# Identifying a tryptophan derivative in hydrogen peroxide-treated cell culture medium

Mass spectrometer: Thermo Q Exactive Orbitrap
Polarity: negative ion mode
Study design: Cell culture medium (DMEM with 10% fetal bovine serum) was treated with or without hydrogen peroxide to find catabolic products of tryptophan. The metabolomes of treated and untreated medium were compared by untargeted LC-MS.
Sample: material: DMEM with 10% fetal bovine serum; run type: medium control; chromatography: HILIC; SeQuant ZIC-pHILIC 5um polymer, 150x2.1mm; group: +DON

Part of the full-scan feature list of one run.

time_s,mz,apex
763,262.908,2.3e4
766,194.996,4.5e4
767,162.959,9.3e4
767,222.915,5.2e4
767,228.932,4.2e4
768,156.942,1.3e5
768,180.957,7.2e4
768,152.970,4.1e4
768,130.998,3.4e4
768,204.913,2.1e4
773,188.939,6.6e4
774,115.003,1.7e5
774,117.009,9.7e4
774,122.967,6.8e4
774,163.024,6.8e4
774,94.996,6.4e4
774,181.014,6.0e4
774,241.001,5.6e4
774,166.957,5.4e4
774,139.031,4.9e4
774,116.006,4.3e4
774,92.033,3.8e4
774,148.961,3.2e4
774,150.937,3.1e4
774,236.988,2.5e4
775,118.013,4.7e4
777,311.109,6.2e4
777,314.113,5.2e4
777,136.998,4.7e4
777,137.056,4.5e4
777,308.099,3.4e4
777,193.073,2.2e4
785,208.084,5.1e4
785,535.039,4.2e4
787,203.067,6.3e4
787,266.088,2.6e4
788,241.018,5.3e4
788,245.028,4.1e4
788,299.094,3.5e4
788,74.024,3.4e4
788,194.996,2.4e4
790,242.052,2.2e5
790,170.833,2.0e5
790,263.039,1.6e5
790,221.012,1.0e5
790,235.013,9.9e4
790,241.030,9.7e4
790,372.052,8.2e4
790,239.023,7.6e4
790,183.974,6.7e4
790,282.034,6.0e4
790,125.023,4.9e4
790,360.011,4.8e4
790,99.008,4.4e4
790,336.899,4.0e4
790,241.012,3.6e4
790,219.048,3.2e4
790,285.021,2.6e4
790,205.052,2.3e4
790,293.010,2.2e4
790,256.996,2.1e4
791,282.020,2.0e5
791,361.008,1.8e5
791,219.036,1.4e5
791,168.835,1.2e5
791,587.032,8.4e4
791,367.106,7.5e4
791,283.525,7.5e4
791,406.903,4.6e4
791,438.985,3.9e4
791,317.000,3.7e4
791,590.042,3.3e4
791,373.557,3.0e4
791,197.852,2.4e4
791,487.120,2.4e4
791,174.826,2.1e4
792,179.100,6.5e4
792,179.013,5.8e4
792,257.033,2.9e4
792,200.986,2.4e4
794,114.935,1.1e5
794,93.017,9.0e4
794,93.018,5.4e4
794,174.828,3.2e4
794,277.033,2.8e4
795,161.008,9.5e4
795,141.018,2.6e4
795,223.798,2.3e4
798,152.985,2.0e5
798,189.051,1.9e5
798,193.064,9.9e4
799,182.996,3.3e4
802,132.983,2.2e4
803,180.957,5.8e4
803,246.930,2.2e4
805,181.014,1.4e5
805,94.996,5.9e4
805,134.972,5.5e4
805,222.915,4.8e4
805,214.833,2.8e4
806,132.867,2.1e5
806,174.828,1.9e5
806,134.864,9.9e4
806,174.954,8.9e4
806,136.862,4.9e4
806,335.158,3.7e4
807,91.039,9.9e4
807,345.166,5.1e4
809,137.024,3.9e4
809,189.040,2.4e4
811,307.151,7.5e4
811,315.166,4.4e4
811,91.005,2.1e4
813,428.091,7.9e4
813,203.056,3.9e4
813,452.080,3.0e4
813,236.953,3.0e4
813,145.051,2.6e4
814,429.088,5.0e4
814,425.081,4.8e4
814,456.087,2.8e4
814,237.950,2.3e4
816,241.012,4.4e4
818,91.039,1.0e5
818,219.562,5.7e4
819,440.133,1.1e5
821,199.969,1.1e5
822,203.976,1.3e5
822,172.969,2.3e4
826,118.917,4.3e4
826,152.926,4.2e4
826,196.928,4.2e4
826,75.993,2.5e4
827,98.966,1.1e5
829,78.958,1.7e5
829,152.985,3.5e4
830,293.101,6.8e4
830,158.943,5.8e4
830,94.996,5.5e4
830,176.941,3.8e4
830,118.951,3.7e4
830,216.928,3.3e4
830,224.916,3.1e4
830,192.919,2.9e4
831,136.949,5.1e4
834,116.927,9.1e4
834,343.083,5.1e4
834,136.961,3.0e4
836,168.835,2.9e4
836,194.946,2.3e4
837,174.946,1.8e5
837,94.963,5.3e4
837,272.883,2.4e4
838,194.905,1.3e5
838,289.068,7.9e4
838,252.924,6.9e4
838,170.832,4.6e4
838,234.914,2.4e4
838,172.829,2.1e4
840,149.008,5.7e4
840,139.006,3.3e4
841,94.996,5.0e4
842,139.039,2.3e4
846,272.922,7.7e4
848,96.942,1.3e5
848,426.880,3.7e4
848,238.901,3.1e4
849,271.925,8.6e4
849,330.892,7.8e4
849,253.914,4.8e4
851,309.082,1.3e5
851,308.079,5.6e4
851,310.588,2.7e4
851,452.877,2.3e4
851,191.019,2.2e4
852,619.173,1.6e5
852,616.163,1.2e5
852,94.996,4.8e4
852,308.581,4.2e4
852,614.157,2.9e4
852,719.148,2.4e4
852,136.862,2.3e4
853,307.577,8.4e4
853,618.170,5.3e4
856,114.937,3.1e4
858,96.976,2.2e5
858,96.941,1.3e5
858,254.911,4.0e4
858,225.999,2.2e4
859,194.936,1.4e5
859,91.039,9.5e4
859,189.040,2.5e4
859,201.040,2.2e4
863,109.040,1.0e5
863,145.051,6.2e4
863,132.056,5.7e4
863,131.035,4.5e4
863,148.051,3.1e4
863,120.056,3.0e4
863,133.051,2.9e4
863,123.055,2.9e4
863,150.066,2.5e4
863,564.158,2.4e4
863,134.035,2.2e4
863,149.046,2.2e4
865,216.918,8.1e4
865,91.029,4.9e4
865,163.062,4.3e4
865,122.035,3.7e4
865,136.051,3.7e4
865,166.974,3.2e4
865,192.909,3.1e4
865,260.873,2.4e4
865,118.040,2.2e4
865,90.009,2.1e4
865,356.889,2.1e4
866,218.944,2.4e4
866,224.906,2.2e4
867,272.915,4.8e4
867,287.953,3.0e4
867,366.927,2.6e4
867,262.953,2.5e4
869,83.024,1.4e5
869,288.950,1.4e5
869,158.934,8.8e4
869,210.972,8.5e4
869,200.986,8.2e4
869,374.899,3.7e4
869,264.943,3.5e4
869,121.051,2.7e4
869,270.939,2.5e4
869,105.045,2.5e4
869,186.078,2.4e4
869,208.937,2.4e4
869,130.040,2.3e4
870,238.891,6.8e4
870,93.018,4.9e4
870,254.904,4.7e4
870,336.868,3.2e4
870,238.879,3.1e4
870,296.922,2.9e4
870,254.856,2.5e4
870,91.005,2.3e4
871,294.887,3.1e4
871,336.847,2.5e4
871,203.834,2.2e4
873,336.859,1.6e5
873,434.827,5.6e4
873,338.855,2.6e4
874,114.935,1.3e5
874,450.792,2.6e4
874,207.139,2.5e4
875,195.075,6.0e4
875,187.001,2.2e4
877,79.956,1.5e5
877,330.842,1.4e5
877,180.942,4.7e4
877,255.894,3.3e4
877,212.834,3.3e4
877,97.224,3.1e4
877,294.891,3.0e4
877,217.908,2.3e4
878,292.895,2.2e5
878,314.865,1.7e5
878,218.905,1.2e5
878,98.972,6.4e4
878,134.915,5.7e4
878,95.951,3.6e4
878,905.075,3.3e4
878,196.972,3.2e4
878,197.922,3.0e4
878,390.863,2.8e4
878,187.004,2.6e4
878,461.774,2.5e4
878,205.832,2.2e4
878,115.445,2.2e4
878,68.013,2.1e4
880,236.883,1.4e5
880,98.937,7.7e4
880,198.927,6.0e4
880,136.952,4.9e4
880,178.912,4.5e4
880,256.890,4.3e4
880,316.873,4.3e4
880,316.861,4.1e4
880,905.086,3.2e4
880,196.872,3.2e4
880,628.533,3.1e4
880,353.550,2.8e4
880,133.890,2.8e4
880,505.857,2.5e4
881,198.918,9.6e4
881,100.959,6.2e4
881,156.938,4.7e4
881,308.048,4.0e4
881,96.697,3.5e4
881,97.222,3.4e4
881,279.348,3.2e4
881,226.272,2.6e4
881,330.851,2.6e4
881,461.781,2.6e4
881,374.844,2.1e4
882,232.874,9.2e4
882,232.883,6.9e4
882,272.905,3.4e4
882,156.926,2.6e4
882,332.838,2.6e4
884,194.879,1.9e5
884,412.845,6.5e4
884,434.814,5.8e4
884,98.973,5.3e4
884,388.936,4.9e4
884,120.937,4.1e4
884,131.035,3.3e4
884,144.979,3.2e4
884,315.865,2.6e4
884,157.134,2.3e4
885,259.839,3.5e4
885,223.798,2.3e4
886,290.968,1.6e5
886,136.952,3.5e4
888,456.809,5.2e4
889,173.008,1.0e5
889,118.942,4.2e4
889,196.885,4.0e4
889,336.847,3.1e4
889,133.032,2.8e4
890,91.039,1.1e5
890,177.022,7.3e4
890,238.891,7.1e4
890,175.936,5.9e4
890,272.915,4.9e4
890,178.025,4.2e4
890,129.018,4.1e4
890,296.922,3.5e4
890,218.944,3.5e4
890,238.879,3.4e4
890,260.873,3.3e4
890,374.899,3.2e4
890,254.856,2.6e4
890,176.018,2.6e4
890,358.841,2.5e4
890,356.889,2.3e4
892,176.932,6.7e4
892,94.996,4.7e4
892,254.991,3.3e4
892,125.023,2.3e4
893,158.934,9.4e4
893,187.024,7.0e4
893,254.911,2.9e4
893,253.914,2.7e4
894,216.981,1.3e5
894,271.925,7.5e4
894,272.922,6.6e4
894,330.892,5.1e4
894,192.909,2.9e4
894,189.040,2.8e4
896,348.903,2.3e5
896,96.976,1.6e5
896,216.919,7.9e4
896,426.880,2.4e4
896,97.011,2.3e4
897,238.901,3.2e4
897,166.998,2.7e4
897,91.005,2.2e4
898,96.977,2.9e4
900,175.024,1.6e5
900,174.946,1.3e5
900,114.935,1.0e5
900,94.963,4.7e4
900,263.041,2.2e4
900,163.073,2.1e4
901,133.013,3.3e4
903,170.996,5.6e4
904,96.942,5.1e4
904,252.924,4.7e4
904,118.951,3.1e4
905,132.867,5.9e4
905,174.954,4.1e4
905,139.006,3.4e4
905,209.009,2.4e4
905,236.912,2.4e4
905,147.029,2.1e4
907,98.966,1.0e5
907,170.833,4.2e4
907,152.926,3.2e4
907,336.899,3.2e4
907,168.835,2.1e4
908,134.864,3.5e4
908,126.903,2.2e4
909,94.997,5.0e4
909,128.901,2.5e4
909,205.035,2.5e4
911,93.018,4.8e4
911,136.961,2.4e4
918,208.934,1.6e5
918,124.051,3.1e4
919,94.963,4.9e4
919,108.019,2.7e4
919,149.046,2.6e4
